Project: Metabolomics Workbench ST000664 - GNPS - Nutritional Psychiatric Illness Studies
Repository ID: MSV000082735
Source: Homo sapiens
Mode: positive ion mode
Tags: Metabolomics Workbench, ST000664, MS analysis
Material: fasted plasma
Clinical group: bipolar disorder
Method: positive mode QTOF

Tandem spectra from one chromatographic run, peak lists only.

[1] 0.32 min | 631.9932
m/z 89.054 (6064), 103.034 (3216), 124.073 (2193), 133.077 (10000), 146.085 (1888), 177.101 (8641), 221.125 (4779), 243.137 (2294), 299.085 (2075), 615.202 (3762), 627.344 (1984), 627.602 (1927), 628.553 (6638), 628.747 (5276).

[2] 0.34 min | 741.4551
m/z 89.061 (441), 133.085 (1149), 309.186 (520), 447.048 (395), 449.033 (462), 474.545 (407), 527.098 (500), 606.144 (575), 635.164 (706), 651.178 (1429), 727.448 (587), 737.201 (1310), 737.451 (634), 741.458 (10000).

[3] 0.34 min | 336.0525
m/z 71.034 (1398), 88.060 (1019), 177.033 (10000), 230.033 (416), 283.037 (879).

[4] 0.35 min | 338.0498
m/z 71.039 (2429), 88.064 (2181), 105.091 (569), 177.043 (9434), 179.040 (10000), 230.045 (506), 232.041 (532), 285.047 (879).

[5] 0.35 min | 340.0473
m/z 71.038 (1301), 73.035 (687), 88.064 (1216), 90.061 (729), 177.043 (2744), 179.040 (10000), 181.038 (3574), 232.042 (579), 285.048 (552), 287.043 (775).

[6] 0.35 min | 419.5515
m/z 149.023 (2145), 177.043 (4602), 179.039 (10000), 181.037 (4165), 234.035 (2389), 283.053 (3284), 285.048 (7319), 287.045 (8906), 336.047 (2147), 338.048 (9614), 340.047 (8589), 384.283 (1531), 391.052 (2316), 393.061 (3096).

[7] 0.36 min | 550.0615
m/z 177.046 (1710), 177.108 (1184), 179.042 (1323), 221.134 (1176), 283.057 (2993), 284.055 (1000), 285.050 (2336), 296.188 (1361), 336.060 (1631), 338.054 (4907), 389.052 (2340), 391.049 (4302), 444.057 (10000), 470.558 (858).

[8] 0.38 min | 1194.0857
m/z 112.894 (10000), 916.231 (9497), 1103.910 (6949).

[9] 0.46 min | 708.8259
m/z 136.940 (2566), 218.943 (1495), 234.916 (5918), 316.920 (5254), 332.893 (5977), 414.898 (4380), 430.868 (969), 512.872 (9077), 528.847 (1537), 610.847 (10000), 626.832 (402), 708.825 (4602).

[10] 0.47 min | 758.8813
m/z 136.940 (1461), 218.943 (2196), 234.917 (1628), 300.946 (3882), 316.918 (4822), 398.923 (1981), 414.894 (1188), 480.928 (5439), 496.899 (2300), 562.930 (2917), 578.900 (6792), 594.876 (2094), 660.906 (3264), 758.879 (10000).

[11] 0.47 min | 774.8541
m/z 136.940 (1418), 218.943 (1703), 234.914 (1813), 300.944 (1758), 316.921 (5815), 332.895 (1504), 398.919 (2013), 414.899 (1947), 480.922 (2382), 496.898 (5479), 578.902 (3938), 594.875 (6597), 676.873 (2622), 774.850 (10000).

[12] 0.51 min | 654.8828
m/z 176.879 (1993), 294.870 (2002), 294.928 (4106), 376.930 (6260), 392.908 (10000), 425.135 (6353), 427.134 (2410), 474.898 (2178), 474.923 (4719), 556.848 (5308), 556.910 (8984), 594.796 (3657), 594.838 (2031), 654.882 (9316).

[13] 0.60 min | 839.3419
m/z 425.135 (2725), 453.167 (10000), 839.336 (1342).

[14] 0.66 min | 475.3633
m/z 59.063 (746), 100.112 (883), 376.258 (8184), 475.363 (10000).

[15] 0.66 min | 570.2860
m/z 116.969 (1047), 195.036 (8071), 570.284 (10000).

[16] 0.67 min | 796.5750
m/z 376.259 (3562), 421.317 (10000), 796.573 (1261).

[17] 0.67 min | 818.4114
m/z 119.086 (971), 281.137 (549), 387.180 (2698), 404.208 (1478), 415.211 (10000), 432.237 (4238), 818.414 (2245).

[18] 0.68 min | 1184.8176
m/z 434.311 (10000), 809.563 (3428), 1184.812 (1633).

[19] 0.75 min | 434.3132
m/z 59.062 (1616), 119.085 (435), 120.088 (277), 121.092 (86), 135.080 (181), 136.083 (104), 283.143 (73), 376.258 (248), 417.218 (1298), 434.312 (10000).

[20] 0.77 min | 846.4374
m/z 119.084 (1047), 281.137 (538), 415.211 (10000), 432.235 (4573), 846.442 (2842).

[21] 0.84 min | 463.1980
m/z 59.063 (3281), 342.010 (507), 359.223 (293), 376.262 (3359), 380.955 (736), 399.323 (737), 409.304 (312), 427.319 (638), 427.336 (461), 430.081 (320), 445.328 (1266), 445.350 (326), 446.123 (471), 463.199 (10000).

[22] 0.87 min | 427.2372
m/z 59.063 (3672), 232.992 (409), 363.319 (168), 391.324 (235), 392.285 (174), 409.327 (329), 410.212 (222), 410.312 (240), 427.235 (10000).

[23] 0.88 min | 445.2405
m/z 59.062 (3667), 341.022 (317), 369.122 (274), 391.340 (154), 427.311 (221), 445.239 (10000).

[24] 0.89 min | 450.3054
m/z 59.062 (975), 260.991 (393), 337.020 (551), 338.031 (850), 349.085 (364), 391.168 (337), 393.085 (539), 394.087 (2568), 415.313 (545), 432.357 (506), 432.892 (405), 433.153 (970), 433.178 (1393), 450.305 (10000).

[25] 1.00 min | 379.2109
m/z 59.065 (1902), 149.023 (9175), 195.031 (1011), 196.944 (1016), 214.954 (10000), 217.024 (1334), 256.966 (2032), 256.991 (2322), 258.944 (1458), 258.961 (3206), 280.097 (1819), 318.981 (1294), 319.014 (1294), 361.158 (1377).

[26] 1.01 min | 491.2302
m/z 59.063 (2017), 195.035 (424), 243.053 (649), 303.239 (251), 325.214 (260), 357.091 (453), 403.353 (578), 409.138 (486), 437.356 (602), 455.344 (717), 473.301 (313), 473.362 (731), 474.375 (209), 491.229 (10000).

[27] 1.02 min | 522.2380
m/z 260.993 (659), 337.026 (1142), 393.087 (3784), 449.148 (10000), 505.219 (1334), 522.241 (1427).

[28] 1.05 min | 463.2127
m/z 59.064 (3242), 195.041 (246), 227.023 (399), 342.022 (244), 376.260 (1197), 446.112 (931), 463.213 (10000).

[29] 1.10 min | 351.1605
m/z 165.073 (438), 193.064 (5293), 202.076 (553), 203.095 (404), 221.098 (1109), 231.081 (1454), 232.982 (544), 233.060 (966), 259.075 (1670), 277.083 (10000), 319.222 (623), 351.156 (2020).

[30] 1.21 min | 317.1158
m/z 59.064 (254), 98.975 (1200), 196.915 (1103), 196.945 (523), 196.956 (464), 220.217 (368), 246.235 (779), 256.267 (265), 256.965 (3062), 257.163 (531), 264.242 (538), 274.971 (961), 282.251 (1112), 317.114 (10000).

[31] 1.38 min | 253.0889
m/z 59.062 (4006), 116.968 (6631), 134.978 (531), 195.036 (10000), 253.087 (883).

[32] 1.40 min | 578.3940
m/z 184.072 (1203), 502.328 (648), 520.338 (10000), 578.392 (1009).

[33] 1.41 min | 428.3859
m/z 59.062 (3374), 203.165 (507), 267.154 (581), 368.003 (1818), 428.385 (10000).

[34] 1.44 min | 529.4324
m/z 59.063 (1227), 217.021 (462), 291.238 (389), 335.135 (400), 335.229 (956), 388.287 (1947), 409.169 (375), 425.191 (235), 469.139 (247), 494.372 (634), 511.370 (322), 512.392 (387), 512.410 (387), 529.431 (10000).

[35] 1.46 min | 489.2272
m/z 59.063 (5891), 105.072 (1281), 119.052 (508), 195.037 (968), 209.107 (394), 237.081 (1294), 321.251 (326), 369.162 (786), 392.346 (608), 416.361 (371), 431.128 (661), 454.397 (387), 471.347 (296), 489.231 (10000).

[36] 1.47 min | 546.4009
m/z 133.085 (521), 184.073 (7708), 247.205 (544), 291.231 (972), 403.232 (964), 528.339 (724), 529.373 (4485), 546.394 (10000).

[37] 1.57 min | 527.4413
m/z 59.063 (2839), 89.061 (168), 133.086 (187), 184.076 (261), 283.189 (121), 327.201 (344), 328.206 (435), 409.175 (130), 467.147 (216), 467.198 (173), 491.319 (178), 492.389 (142), 510.395 (285), 527.440 (10000).

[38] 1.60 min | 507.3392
m/z 105.071 (1470), 106.071 (1053), 116.967 (908), 119.051 (1032), 184.073 (2980), 195.036 (6669), 267.159 (1047), 313.275 (1296), 370.166 (998), 421.218 (1127), 447.168 (1033), 459.244 (1995), 490.229 (10000), 496.339 (5541).

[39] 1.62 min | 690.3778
m/z 184.073 (1177), 478.329 (494), 496.339 (10000).

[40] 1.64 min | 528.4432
m/z 59.062 (1038), 104.110 (803), 135.120 (502), 143.086 (489), 184.077 (649), 231.154 (446), 356.298 (932), 387.289 (10000), 469.272 (1671), 493.391 (480), 510.300 (3258), 511.327 (1517), 511.403 (2215), 528.442 (7197).

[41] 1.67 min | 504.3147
m/z 184.073 (818), 313.273 (327), 332.296 (522), 363.289 (4492), 486.299 (1736), 504.309 (10000).

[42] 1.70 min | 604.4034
m/z 184.074 (1031), 528.343 (635), 546.356 (10000).

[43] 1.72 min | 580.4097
m/z 184.073 (3838), 522.354 (10000), 580.406 (1170).

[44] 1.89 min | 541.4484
m/z 104.108 (6373), 184.074 (3050), 219.173 (2102), 281.247 (4509), 299.258 (2120), 317.270 (2682), 339.290 (2951), 457.203 (3611), 496.340 (2228), 504.346 (10000), 505.423 (4326), 506.439 (1936), 511.796 (4135), 523.436 (9251).

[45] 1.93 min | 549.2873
m/z 59.062 (1418), 86.094 (77), 184.073 (594), 185.077 (231), 195.035 (220), 229.004 (149), 355.288 (186), 435.170 (317), 489.249 (87), 490.258 (65), 491.379 (92), 531.342 (123), 531.375 (77), 549.285 (10000).

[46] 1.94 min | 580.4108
m/z 184.073 (1056), 504.345 (611), 522.356 (10000), 580.409 (1240).

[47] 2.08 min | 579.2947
m/z 59.063 (1176), 195.034 (234), 259.014 (245), 355.209 (167), 414.997 (129), 465.177 (929), 476.213 (138), 519.178 (260), 519.231 (426), 521.422 (145), 561.480 (278), 570.928 (121), 577.418 (122), 579.297 (10000).

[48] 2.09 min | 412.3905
m/z 59.063 (5796), 100.112 (428), 217.017 (1968), 218.015 (789), 232.985 (693), 250.984 (254), 293.010 (732), 352.034 (602), 352.324 (702), 412.387 (10000).

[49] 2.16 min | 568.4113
m/z 184.073 (2283), 374.304 (646), 492.343 (618), 510.354 (10000), 568.410 (730).

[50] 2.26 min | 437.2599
m/z 59.063 (1328), 256.967 (684), 295.193 (2334), 313.205 (707), 377.198 (10000), 395.208 (1509).

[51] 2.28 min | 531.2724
m/z 119.087 (3889), 133.067 (1602), 235.143 (392), 274.280 (827), 275.270 (808), 337.117 (873), 397.192 (947), 411.172 (951), 472.289 (6012), 491.258 (324), 495.337 (1057), 513.335 (773), 513.392 (331), 531.274 (10000).

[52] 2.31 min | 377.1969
m/z 89.055 (195), 147.021 (775), 175.020 (205), 195.035 (578), 217.019 (381), 256.965 (2499), 274.978 (343), 295.192 (1155), 313.200 (183), 317.175 (276), 317.185 (454), 321.027 (1621), 331.216 (188), 377.197 (10000).

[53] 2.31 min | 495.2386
m/z 217.017 (4070), 239.000 (10000), 301.077 (555), 301.213 (1235), 377.198 (443), 377.212 (443), 441.368 (608), 495.238 (4275).

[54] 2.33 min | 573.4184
m/z 116.968 (93), 195.036 (1162), 217.018 (98), 256.962 (194), 317.187 (1409), 453.184 (2111), 457.130 (149), 471.189 (570), 511.190 (218), 513.203 (275), 513.227 (181), 513.328 (241), 571.635 (95), 573.418 (10000).

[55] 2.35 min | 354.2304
m/z 87.047 (450), 103.075 (1240), 148.894 (515), 175.130 (717), 232.985 (985), 233.991 (875), 295.195 (10000), 296.205 (518), 313.206 (3206), 319.292 (753), 354.232 (3416).

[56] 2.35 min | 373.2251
m/z 59.064 (1266), 263.235 (1583), 264.251 (1190), 284.272 (1646), 295.192 (10000), 300.014 (423), 313.207 (3315), 338.272 (673), 355.209 (2529), 356.105 (806), 356.122 (690), 356.326 (2073), 373.228 (3030).

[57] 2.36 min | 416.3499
m/z 59.062 (1870), 279.221 (1070), 295.193 (2908), 296.198 (10000), 297.200 (1064), 313.211 (728), 314.212 (2930), 339.243 (505), 355.223 (690), 356.225 (3513), 374.229 (556), 399.252 (2225), 399.349 (986), 416.345 (2266).

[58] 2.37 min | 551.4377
m/z 59.063 (426), 195.030 (442), 295.195 (9268), 313.201 (2957), 490.219 (663), 491.230 (781), 551.434 (10000).

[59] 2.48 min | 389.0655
m/z 116.967 (2859), 134.977 (400), 195.036 (10000), 371.053 (1873), 389.065 (782).

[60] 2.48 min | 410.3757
m/z 59.062 (4553), 113.131 (493), 149.023 (10000), 167.034 (1020), 217.021 (403), 261.146 (1267), 328.232 (1506), 393.228 (3350), 393.255 (532), 393.317 (918), 410.374 (8525).

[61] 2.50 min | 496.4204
m/z 86.098 (504), 104.107 (2890), 133.086 (563), 184.073 (10000), 283.173 (3082), 313.279 (671), 478.332 (3722), 479.399 (1203), 496.418 (6099).

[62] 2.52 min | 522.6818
m/z 104.106 (2594), 125.004 (1957), 136.942 (702), 184.074 (10000), 192.962 (694), 239.001 (1237), 403.219 (903), 459.216 (2771), 491.785 (665), 491.802 (1330), 495.218 (668), 504.348 (5775), 504.404 (898), 505.407 (2023).

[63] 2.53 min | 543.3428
m/z 86.099 (157), 104.107 (929), 162.947 (166), 240.099 (162), 341.300 (266), 346.018 (128), 447.222 (160), 459.219 (359), 472.424 (112), 503.245 (251), 506.292 (269), 506.361 (1372), 513.805 (333), 543.345 (10000).

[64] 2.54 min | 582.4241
m/z 184.073 (1262), 506.358 (753), 524.371 (10000), 582.425 (1018).

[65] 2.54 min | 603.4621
m/z 321.209 (10000), 339.222 (1946), 603.465 (8188).

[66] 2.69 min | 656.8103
m/z 525.181 (589), 527.187 (871), 581.240 (2040), 582.240 (819), 583.249 (4053), 584.251 (470), 637.303 (5898), 638.308 (431), 639.310 (10000), 640.316 (1215), 654.330 (773), 656.808 (1323).

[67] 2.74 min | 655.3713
m/z 525.181 (476), 526.184 (1136), 581.244 (1068), 582.246 (3943), 637.306 (530), 638.308 (10000).

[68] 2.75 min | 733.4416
m/z 59.063 (278), 97.077 (1523), 184.072 (122), 337.021 (188), 393.085 (209), 470.100 (189), 525.179 (331), 526.181 (628), 581.248 (508), 582.243 (1241), 620.028 (150), 638.307 (684), 660.288 (124), 733.442 (10000).

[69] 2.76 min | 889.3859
m/z 59.063 (759), 195.036 (3137), 253.090 (10000), 695.357 (2891), 889.388 (3125).

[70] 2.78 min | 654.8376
m/z 337.024 (526), 393.085 (599), 525.182 (1561), 581.243 (5400), 582.247 (1694), 637.306 (10000), 638.310 (4375).

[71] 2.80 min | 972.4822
m/z 581.242 (1227), 637.306 (10000), 654.333 (2517), 972.490 (2739).

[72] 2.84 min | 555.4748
m/z 59.062 (2686), 223.060 (314), 224.064 (235), 267.004 (165), 268.001 (161), 281.050 (152), 282.051 (143), 355.076 (281), 356.074 (632), 371.106 (348), 372.098 (1005), 497.285 (202), 538.452 (222), 555.472 (10000).

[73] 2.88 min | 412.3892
m/z 59.062 (4878), 100.113 (1740), 148.889 (1090), 218.022 (891), 232.985 (3997), 250.997 (1338), 293.003 (2065), 300.249 (502), 311.011 (1149), 352.032 (1835), 352.055 (544), 395.298 (864), 395.342 (1056), 412.391 (10000).

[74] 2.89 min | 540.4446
m/z 89.062 (233), 133.085 (676), 177.110 (765), 184.075 (306), 195.034 (405), 239.144 (316), 283.172 (208), 327.203 (3420), 469.403 (1042), 487.415 (890), 505.427 (1932), 523.431 (2139), 523.462 (209), 540.446 (10000).

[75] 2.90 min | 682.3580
m/z 525.161 (173), 581.249 (1011), 619.437 (250), 622.352 (690), 637.302 (2096), 637.333 (275), 682.365 (10000).

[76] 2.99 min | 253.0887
m/z 59.063 (4268), 116.968 (7710), 134.978 (475), 195.036 (10000), 253.090 (1085).

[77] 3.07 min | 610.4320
m/z 151.075 (3616), 355.071 (462), 417.371 (8203), 441.368 (530), 482.376 (1216), 557.386 (2683), 593.417 (451), 610.427 (10000).

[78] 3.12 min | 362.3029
m/z 97.103 (433), 111.115 (347), 164.079 (422), 172.880 (577), 253.256 (524), 253.269 (349), 327.295 (6343), 345.295 (2200), 362.306 (10000).

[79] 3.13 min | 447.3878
m/z 59.062 (8698), 60.065 (3220), 62.061 (2280), 149.024 (815), 173.126 (879), 195.035 (10000), 226.179 (670), 228.189 (673), 237.083 (1028), 244.184 (3131), 253.088 (5194), 343.005 (412), 343.023 (1237).

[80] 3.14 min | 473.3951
m/z 59.063 (527), 88.076 (7448), 116.966 (934), 195.035 (3510), 237.083 (586), 244.189 (397), 244.195 (1191), 256.960 (366), 279.091 (3226), 473.396 (10000).

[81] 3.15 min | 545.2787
m/z 183.041 (1499), 229.002 (3379), 379.106 (1289), 435.169 (10000), 545.282 (3977).

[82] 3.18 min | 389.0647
m/z 116.968 (2251), 134.979 (402), 195.036 (10000), 371.054 (2159), 389.066 (527).

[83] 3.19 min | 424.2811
m/z 89.060 (659), 133.083 (832), 149.023 (1089), 149.033 (616), 237.147 (4014), 239.150 (4041), 266.150 (1948), 323.227 (3499), 364.191 (533), 383.255 (455), 407.279 (470), 407.337 (2537), 422.263 (1195), 424.282 (10000).

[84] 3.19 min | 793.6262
m/z 81.020 (484), 221.175 (2419), 250.180 (2383), 266.172 (812), 362.301 (2201), 406.291 (1301), 408.307 (10000), 411.035 (491), 673.393 (698), 791.030 (908), 793.631 (5229).

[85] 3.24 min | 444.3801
m/z 59.062 (6875), 100.113 (445), 309.211 (293), 310.214 (943), 323.227 (715), 324.230 (2222), 342.239 (506), 384.251 (825), 444.382 (10000).

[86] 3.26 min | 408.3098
m/z 81.019 (1899), 149.023 (2081), 178.120 (1273), 220.165 (1256), 221.175 (6685), 249.206 (2494), 250.177 (9883), 266.174 (3911), 278.206 (3203), 362.302 (2996), 367.279 (1805), 391.339 (1733), 406.292 (1635), 408.308 (10000).

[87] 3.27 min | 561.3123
m/z 217.018 (10000), 367.284 (1160), 561.312 (3403).

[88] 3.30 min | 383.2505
m/z 323.226 (10000), 341.236 (2255), 383.256 (2023).

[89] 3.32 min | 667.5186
m/z 309.211 (1570), 323.226 (3752), 327.220 (390), 341.237 (886), 383.251 (767), 473.355 (315), 607.500 (3535), 625.522 (250), 649.503 (153), 667.519 (10000).

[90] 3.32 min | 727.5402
m/z 309.212 (1528), 323.226 (1534), 341.234 (465), 383.253 (953), 443.271 (1941), 607.495 (1198), 667.517 (10000), 727.539 (798).

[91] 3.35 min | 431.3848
m/z 116.967 (869), 161.038 (386), 163.147 (519), 173.131 (319), 175.148 (451), 193.159 (405), 195.035 (3132), 211.172 (379), 227.162 (455), 228.195 (1443), 237.083 (4221), 244.191 (1124), 244.244 (385), 431.383 (10000).
